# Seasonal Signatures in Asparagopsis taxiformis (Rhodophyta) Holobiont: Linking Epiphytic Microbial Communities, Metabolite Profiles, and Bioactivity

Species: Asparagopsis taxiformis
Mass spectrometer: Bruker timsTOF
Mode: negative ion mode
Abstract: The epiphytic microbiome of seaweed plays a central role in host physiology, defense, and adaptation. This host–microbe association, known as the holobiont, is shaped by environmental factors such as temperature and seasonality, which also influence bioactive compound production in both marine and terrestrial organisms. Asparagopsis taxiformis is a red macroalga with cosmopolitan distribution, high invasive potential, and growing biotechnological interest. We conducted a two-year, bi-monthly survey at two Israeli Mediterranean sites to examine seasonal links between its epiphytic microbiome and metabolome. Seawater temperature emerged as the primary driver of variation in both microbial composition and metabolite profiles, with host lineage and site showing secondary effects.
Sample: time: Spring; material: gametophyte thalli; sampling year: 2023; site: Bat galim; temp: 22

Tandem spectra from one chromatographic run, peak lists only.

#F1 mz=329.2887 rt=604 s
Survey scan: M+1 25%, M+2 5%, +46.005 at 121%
[283.2648,9]
[284.2698,3]
[311.2772,3]
[311.2829,3]
[313.2589,10]
[313.2813,3]
[314.2616,6]
[329.2891,100]

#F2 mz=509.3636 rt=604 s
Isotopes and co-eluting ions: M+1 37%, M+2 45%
[433.2613,100]

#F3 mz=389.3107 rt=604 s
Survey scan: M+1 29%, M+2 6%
[329.2892,100]

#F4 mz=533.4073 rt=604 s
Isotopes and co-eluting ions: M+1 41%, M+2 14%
[126.9057,4]
[473.3239,6]
[473.3604,5]
[473.3861,100]
[474.3864,45]
[475.3840,12]

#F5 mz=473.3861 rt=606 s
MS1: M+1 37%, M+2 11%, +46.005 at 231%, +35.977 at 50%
[473.3865,100]

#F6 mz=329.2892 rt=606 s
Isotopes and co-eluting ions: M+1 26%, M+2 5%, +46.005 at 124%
[236.1054,4]
[283.2656,14]
[311.2819,7]
[312.2794,2]
[313.2487,4]
[313.2612,9]
[329.2899,100]

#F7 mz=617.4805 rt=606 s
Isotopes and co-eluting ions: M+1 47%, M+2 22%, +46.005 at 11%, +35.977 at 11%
[363.1858,79]
[364.1863,44]
[531.3738,93]
[532.3759,36]
[533.3668,19]
[601.4538,100]
[602.4486,25]
[603.4391,19]
[617.4828,33]

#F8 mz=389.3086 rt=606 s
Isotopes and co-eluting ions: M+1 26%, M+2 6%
[329.2937,100]

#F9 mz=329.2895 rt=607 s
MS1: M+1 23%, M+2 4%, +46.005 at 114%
[269.2465,2]
[283.2657,8]
[302.8901,2]
[311.2724,3]
[311.2771,3]
[313.2567,11]
[314.2579,4]
[329.2888,100]

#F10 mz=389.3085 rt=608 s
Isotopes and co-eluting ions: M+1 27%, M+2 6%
[329.2901,100]

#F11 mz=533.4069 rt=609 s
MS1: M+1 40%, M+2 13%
[473.3860,100]
[474.3873,47]
[475.3877,14]

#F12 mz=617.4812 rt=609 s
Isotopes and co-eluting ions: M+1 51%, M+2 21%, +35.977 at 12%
[283.2651,25]
[294.2003,15]
[363.1837,75]
[364.1851,18]
[365.1796,20]
[531.3712,62]
[532.3786,58]
[533.3747,17]
[601.4496,100]
[602.4566,39]
[617.4860,28]

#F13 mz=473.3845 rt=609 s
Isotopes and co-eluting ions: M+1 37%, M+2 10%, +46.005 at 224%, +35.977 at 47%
[457.3549,15]
[473.3867,100]

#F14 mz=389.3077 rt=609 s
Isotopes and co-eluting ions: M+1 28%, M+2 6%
[329.2899,100]

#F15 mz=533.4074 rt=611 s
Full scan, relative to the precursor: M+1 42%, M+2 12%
[126.9030,3]
[473.3862,100]
[474.3876,33]
[475.3874,10]

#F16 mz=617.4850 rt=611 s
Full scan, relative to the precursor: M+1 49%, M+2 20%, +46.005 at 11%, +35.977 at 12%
[363.1869,100]
[364.1862,12]
[531.3694,73]
[532.3759,20]
[533.3748,15]
[601.4529,41]
[602.4492,22]
[603.4525,12]
[617.4813,34]

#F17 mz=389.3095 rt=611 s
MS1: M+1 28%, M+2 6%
[330.2850,100]

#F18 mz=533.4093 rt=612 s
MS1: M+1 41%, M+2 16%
[126.9048,6]
[219.0889,4]
[457.3523,4]
[458.3598,4]
[473.3852,100]
[474.3889,34]
[475.3834,10]
[489.3836,4]

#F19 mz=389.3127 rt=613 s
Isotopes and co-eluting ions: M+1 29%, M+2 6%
[329.2904,69]
[330.2927,100]

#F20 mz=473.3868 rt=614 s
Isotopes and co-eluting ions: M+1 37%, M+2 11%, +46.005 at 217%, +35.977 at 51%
[387.2790,11]
[457.3685,9]
[473.3856,100]

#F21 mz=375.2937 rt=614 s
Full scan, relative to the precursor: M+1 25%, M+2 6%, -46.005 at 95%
[339.1964,100]

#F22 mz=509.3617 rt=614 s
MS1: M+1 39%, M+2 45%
[338.8578,100]

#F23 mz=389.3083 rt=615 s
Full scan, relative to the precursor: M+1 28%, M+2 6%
[329.2873,100]

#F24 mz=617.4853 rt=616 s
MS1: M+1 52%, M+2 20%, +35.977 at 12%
[363.1852,100]
[364.1861,35]
[531.3748,68]
[532.3788,51]
[533.3787,17]
[601.4530,96]
[602.4545,39]
[617.4816,22]

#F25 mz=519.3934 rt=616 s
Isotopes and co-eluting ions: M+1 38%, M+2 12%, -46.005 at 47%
[219.0910,9]
[329.2942,8]
[423.4257,11]
[473.3854,100]
[474.3895,24]
[475.3892,8]

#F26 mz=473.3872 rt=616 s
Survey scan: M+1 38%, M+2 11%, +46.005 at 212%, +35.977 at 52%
[221.0871,11]
[473.3853,100]

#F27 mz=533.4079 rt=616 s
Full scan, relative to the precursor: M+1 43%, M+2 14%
[126.9055,3]
[433.3268,2]
[457.3590,2]
[473.3868,100]
[474.3891,45]
[475.3865,11]

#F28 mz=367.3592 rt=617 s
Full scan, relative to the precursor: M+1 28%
[126.9058,44]
[367.3593,100]

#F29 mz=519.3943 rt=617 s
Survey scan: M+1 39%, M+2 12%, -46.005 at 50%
[423.4192,7]
[457.3564,8]
[473.3853,100]
[474.3883,59]
[475.3885,11]

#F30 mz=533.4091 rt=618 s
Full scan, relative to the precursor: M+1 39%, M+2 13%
[124.9935,3]
[126.9059,4]
[134.9939,3]
[161.1009,2]
[387.2752,2]
[473.3868,100]
[474.3884,48]
[475.3825,7]

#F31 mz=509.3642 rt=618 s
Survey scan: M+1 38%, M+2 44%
[509.2611,100]

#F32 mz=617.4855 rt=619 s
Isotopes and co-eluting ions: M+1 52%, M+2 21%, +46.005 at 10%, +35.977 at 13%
[318.2162,13]
[363.1855,100]
[364.1882,15]
[531.3757,72]
[532.3734,24]
[601.4560,69]
[602.4607,29]
[603.4559,21]
[617.4810,45]

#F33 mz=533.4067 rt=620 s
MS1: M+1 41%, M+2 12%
[126.9052,8]
[220.0937,2]
[312.2930,5]
[473.3861,100]
[474.3883,33]
[475.3867,11]
[507.5615,4]

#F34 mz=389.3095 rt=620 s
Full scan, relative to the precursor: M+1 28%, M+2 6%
[233.9152,67]
[329.2902,100]
[331.2527,72]

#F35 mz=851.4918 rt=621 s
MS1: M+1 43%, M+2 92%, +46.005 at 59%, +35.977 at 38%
[126.9057,100]
[805.5079,5]
[806.5208,7]
[851.4965,6]

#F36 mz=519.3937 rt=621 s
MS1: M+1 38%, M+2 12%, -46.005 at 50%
[459.3299,17]
[460.3299,6]
[473.3846,100]
[474.3888,23]
[475.3843,10]

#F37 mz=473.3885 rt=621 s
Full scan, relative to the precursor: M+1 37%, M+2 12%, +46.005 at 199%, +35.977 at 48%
[219.0870,25]
[387.2740,15]
[388.2812,11]
[457.3365,7]
[473.3843,100]

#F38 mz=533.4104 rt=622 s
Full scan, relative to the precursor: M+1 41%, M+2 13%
[126.9050,2]
[219.0889,3]
[281.2524,2]
[457.3566,2]
[473.3856,100]
[474.3867,39]
[475.3893,5]

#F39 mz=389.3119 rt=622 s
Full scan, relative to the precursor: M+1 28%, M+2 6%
[329.2872,100]

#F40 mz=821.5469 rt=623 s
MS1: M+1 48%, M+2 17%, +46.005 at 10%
[126.9058,55]
[821.5475,100]
